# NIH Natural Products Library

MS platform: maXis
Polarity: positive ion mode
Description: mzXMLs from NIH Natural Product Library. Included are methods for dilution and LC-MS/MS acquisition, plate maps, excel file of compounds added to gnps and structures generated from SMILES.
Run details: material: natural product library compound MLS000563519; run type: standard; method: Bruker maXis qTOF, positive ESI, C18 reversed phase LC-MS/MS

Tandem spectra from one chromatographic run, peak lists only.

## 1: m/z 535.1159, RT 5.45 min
strong (>30%): 146.910 283.104 311.091 323.234 329.110 329.142 347.111 365.218 388.031 395.199 410.197
medium (5-30%): 207.177 234.051 258.061 272.859 333.066 392.214 412.205

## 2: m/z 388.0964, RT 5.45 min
strong (>30%): 97.894 109.111 120.081 127.060 131.080 136.074 154.046 167.077 179.072 190.084 196.005 218.079 225.038 247.133 282.885 374.173 378.087
medium (5-30%): 244.045

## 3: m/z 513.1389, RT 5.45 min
strong (>30%): 100.115 107.046 121.049 136.074 190.092 195.111 261.123 342.120
medium (5-30%): 105.919 108.056 137.074 154.049 183.936 218.080 225.195 226.189 297.064 331.890

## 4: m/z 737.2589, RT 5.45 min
strong (>30%): 151.010 161.018 259.973 302.879 314.887 347.842 350.993 392.892 435.676 473.023 495.303 519.856 533.269 537.829 579.151 676.440 676.709 695.418

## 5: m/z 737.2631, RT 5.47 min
strong (>30%): 132.058 133.981 192.118 241.007 248.166 387.867 478.523 481.702 517.186 545.360 565.155 575.507 591.124 595.157 596.897 643.767 660.816 724.269

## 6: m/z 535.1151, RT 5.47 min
strong (>30%): 128.904 145.109 175.036 213.059 247.173 258.067 285.334 310.905 311.896 329.109 330.695 403.152 410.202 412.215 415.226 431.236 469.264 498.204

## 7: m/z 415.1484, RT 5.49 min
strong (>30%): 119.083 120.024 135.080 143.083 145.107 175.144 187.152 243.219 275.206 337.662 357.277 358.080 367.123 380.238 381.667 384.929 400.340 413.231

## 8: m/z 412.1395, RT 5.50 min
strong (>30%): 105.068 133.064 149.136 151.077 157.105 159.118 161.131 167.110 179.102 211.146 221.164 230.197 243.197 355.141 357.285 372.838 395.228 396.224

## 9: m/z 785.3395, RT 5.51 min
strong (>30%): 357.280
medium (5-30%): 149.133 215.179 221.153 339.267 358.282
weak (<5%): 135.118 147.116 175.148 189.163 195.138 229.194 243.210 247.169 261.184 275.202 321.255 359.282

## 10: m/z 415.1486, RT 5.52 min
strong (>30%): 107.085 119.084 147.115 166.920 191.151 209.153 215.186 220.760 223.114 247.174 257.175 257.237 261.189 321.271 352.696 357.280 359.288 395.236

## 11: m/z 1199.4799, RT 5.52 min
strong (>30%): 415.282
medium (5-30%): 416.286 417.285 433.290 807.567
weak (<5%): 434.296 808.573

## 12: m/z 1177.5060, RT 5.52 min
strong (>30%): 357.278
medium (5-30%): 215.179 321.258 339.268 358.281 359.282 375.289
weak (<5%): 148.124 221.158 225.164 243.208 247.165 249.184 275.202 297.257 322.255 376.295 785.597

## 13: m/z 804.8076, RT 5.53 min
strong (>30%): 415.281
medium (5-30%): 357.275 416.286 433.293
weak (<5%): 358.285 417.295 434.289 437.194

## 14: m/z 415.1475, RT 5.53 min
strong (>30%): 119.086
medium (5-30%): 102.007 119.045 135.080 150.859 154.088 166.090 173.798 197.129 208.144 216.188 263.031 267.120 326.003 328.707 377.305 405.237 413.265

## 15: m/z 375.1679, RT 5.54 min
strong (>30%): 109.101 117.068 119.085 123.081 133.097 147.118 159.118 161.131 163.148 167.108 187.148 211.148 215.182 221.154 239.184 243.211 261.185 357.284

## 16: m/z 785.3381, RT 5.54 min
strong (>30%): 357.275 358.278
medium (5-30%): 135.115 149.129 158.991 163.148 173.132 182.127 182.874 195.138 215.178 221.155 235.168 257.205 264.204 321.264 339.271 517.282

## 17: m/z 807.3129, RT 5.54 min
strong (>30%): 415.279 416.285 433.296
medium (5-30%): 123.928 141.909 295.988 336.909 357.290 390.297 396.288 413.270 415.202 416.188 419.083 420.103 438.248 718.336 755.504

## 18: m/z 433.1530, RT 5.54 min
strong (>30%): 143.069 155.004 161.129 187.081 196.942 229.925 230.136 241.181 242.915 303.118 313.201 324.087 357.276 389.142 413.235 413.269 431.251 431.487

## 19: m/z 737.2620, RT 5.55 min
strong (>30%): 228.094 248.085 297.919 313.043 321.052 325.945 337.110 338.105 355.066 437.190 438.191 473.209 477.261 498.027 519.103 564.744 606.157 697.273

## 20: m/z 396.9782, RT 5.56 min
strong (>30%): 252.044 280.039 295.059 354.086 381.078 383.076
medium (5-30%): 119.012 128.063 129.033 149.026 168.061 198.097 199.039 224.069 253.044 270.979 296.060 382.081

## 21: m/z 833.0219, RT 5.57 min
strong (>30%): 135.001 158.963 411.131 422.881 437.190 437.935 438.202 439.210 440.270 466.867 470.265 497.786 540.999 549.261 566.139 589.770 615.655 627.350

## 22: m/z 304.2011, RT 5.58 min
strong (>30%): 212.236
medium (5-30%): 101.950 111.072 123.897 149.063 172.939 174.116 204.035 217.073 235.890 240.273 293.105

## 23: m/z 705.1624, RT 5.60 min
strong (>30%): 179.078 201.168 207.074 220.928 226.950 289.938 308.929 335.147 337.103 340.671 350.088 393.188 398.121 414.257 420.054 437.190 505.244 645.339

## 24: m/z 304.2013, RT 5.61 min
strong (>30%): 146.019 148.117 212.236 213.238 215.080 302.208
medium (5-30%): 108.021 204.897
weak (<5%): 295.697

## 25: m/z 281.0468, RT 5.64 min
strong (>30%): 121.029 123.081 133.064 135.117 150.075 151.072 158.928 163.151 177.022 235.127 238.054 239.074 240.079 262.076 267.062 268.075 270.079 279.099

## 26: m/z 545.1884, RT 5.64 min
strong (>30%): 147.821 152.969 161.018 220.275 259.954 285.190 323.161 337.205 369.066 433.934 439.103 485.291 495.304 501.315 503.317 504.318 507.308 522.756

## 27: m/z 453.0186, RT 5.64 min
strong (>30%): 124.118 133.105 199.163 227.145 256.111 264.838 269.987 279.092 284.112 297.188 351.132 353.160 357.151 363.202 371.050 406.179 450.279 451.224

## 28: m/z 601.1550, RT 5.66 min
strong (>30%): 189.123 239.087 288.094 323.164 324.166 395.968 421.018 471.198 488.194 542.353 543.271 567.126 598.284 598.381
medium (5-30%): 169.074 233.093 305.028 501.030

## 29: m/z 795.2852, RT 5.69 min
strong (>30%): 133.061 225.047 323.152 383.123 415.883 453.172 462.704 472.045 474.023 532.654 533.062 561.720 566.045 589.046 615.162 710.139 753.362 758.166

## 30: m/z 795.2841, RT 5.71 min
strong (>30%): 135.008 240.980 311.123 313.194 321.180 359.864 408.304 437.186 442.918 499.885 515.305 529.292 535.146 566.149 656.811 682.968 685.993 782.581
